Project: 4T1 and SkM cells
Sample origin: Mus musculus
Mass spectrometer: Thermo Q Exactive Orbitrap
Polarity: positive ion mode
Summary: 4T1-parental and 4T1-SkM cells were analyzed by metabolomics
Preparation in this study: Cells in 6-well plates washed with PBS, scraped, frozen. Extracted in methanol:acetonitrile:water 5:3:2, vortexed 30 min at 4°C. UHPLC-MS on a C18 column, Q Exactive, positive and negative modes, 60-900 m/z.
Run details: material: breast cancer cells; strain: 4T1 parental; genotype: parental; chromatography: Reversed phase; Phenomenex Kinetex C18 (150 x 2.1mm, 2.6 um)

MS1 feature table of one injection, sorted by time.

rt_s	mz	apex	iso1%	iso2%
181	130.065	2.2e3	-	-
181	125.107	2.2e3	-	-
181	162.128	2.1e3	-	-
181	333.203	2.0e3	-	-
181	215.125	1.9e3	-	-
181	126.093	1.8e3	-	-
181	137.071	1.7e3	-	-
181	178.036	1.7e3	-	-
181	200.201	1.5e3	-	-
181	384.347	4.3e3	-	-
181	283.263	2.1e3	-	-
181	165.139	1.9e3	-	-
181	98.060	1.6e3	-	-
181	239.149	1.6e3	-	-
181	188.130	1.6e3	-	-
182	328.321	3.3e3	-	-
182	228.958	1.9e3	-	-
182	151.087	1.6e3	-	-
183	165.983	1.6e3	-	-
184	409.183	4.3e4	20	20
184	172.115	1.0e4	-	-
184	310.310	9.9e3	20	-
184	471.105	8.0e3	-	-
184	121.023	2.2e3	-	-
184	307.167	2.1e3	-	-
184	372.347	1.7e3	-	-
185	90.977	3.2e4	-	-
185	106.950	1.6e4	-	-
185	103.955	8.7e3	-	-
185	176.143	5.0e3	-	-
185	364.357	2.1e3	-	-
185	194.117	1.9e3	-	-
185	207.124	1.8e3	-	-
185	122.924	2.7e4	-	-
185	79.990	2.6e4	-	-
185	258.899	1.2e4	-	-
185	274.873	1.1e4	-	-
185	360.244	7.7e3	-	-
185	147.984	7.4e3	-	-
185	290.847	4.1e3	-	-
185	378.900	3.7e3	-	-
185	301.141	3.0e3	-	-
185	478.835	2.9e3	-	-
185	162.128	2.6e3	-	-
185	414.215	2.6e3	-	-
185	462.861	2.4e3	-	-
185	144.081	2.3e3	-	-
185	171.076	2.3e3	-	-
185	186.091	1.8e3	-	-
185	837.619	1.7e3	-	-
185	400.303	1.7e3	-	-
185	510.783	1.7e3	-	-
186	423.351	3.1e3	-	-
186	171.094	2.9e3	-	-
186	419.315	2.1e3	-	-
186	294.939	1.7e3	-	-
186	763.595	1.5e3	-	-
187	172.103	4.5e3	-	-
187	124.039	1.7e3	-	-
187	165.113	1.6e3	-	-
187	198.017	1.6e3	-	-
187	90.977	3.4e4	-	-
187	86.096	2.1e4	-	-
187	422.347	1.1e4	-	-
187	74.071	8.8e3	-	-
187	245.136	4.7e3	-	-
187	643.587	3.4e3	-	-
187	139.123	3.0e3	-	-
187	141.102	2.7e3	-	-
187	159.028	1.9e3	-	-
187	305.172	1.7e3	-	-
187	335.219	1.6e3	-	-
187	128.143	1.5e3	-	-
188	337.143	2.2e3	-	-
188	336.326	1.9e3	-	-
188	159.970	1.6e3	-	-
188	198.004	1.6e3	-	-
188	256.152	2.2e3	-	-
188	125.107	1.8e3	-	-
189	224.992	2.1e3	-	-
189	340.348	1.7e3	-	-
189	274.216	2.4e3	-	-
190	179.093	1.2e4	-	-
190	84.066	2.3e3	-	-
190	98.060	1.7e3	-	-
190	140.991	2.0e3	-	-
191	112.063	2.9e3	-	-
191	130.533	2.1e3	-	-
191	332.964	1.8e3	-	-
192	336.301	4.6e3	-	-
192	758.568	1.6e3	-	-
192	466.374	3.0e3	-	-
192	836.615	2.5e3	-	-
192	811.602	2.1e3	72	-
192	337.143	2.0e3	-	-
192	194.096	1.9e3	-	-
192	75.063	1.6e3	-	-
192	119.090	1.6e3	-	-
193	140.082	1.9e4	-	-
193	138.066	2.9e3	-	-
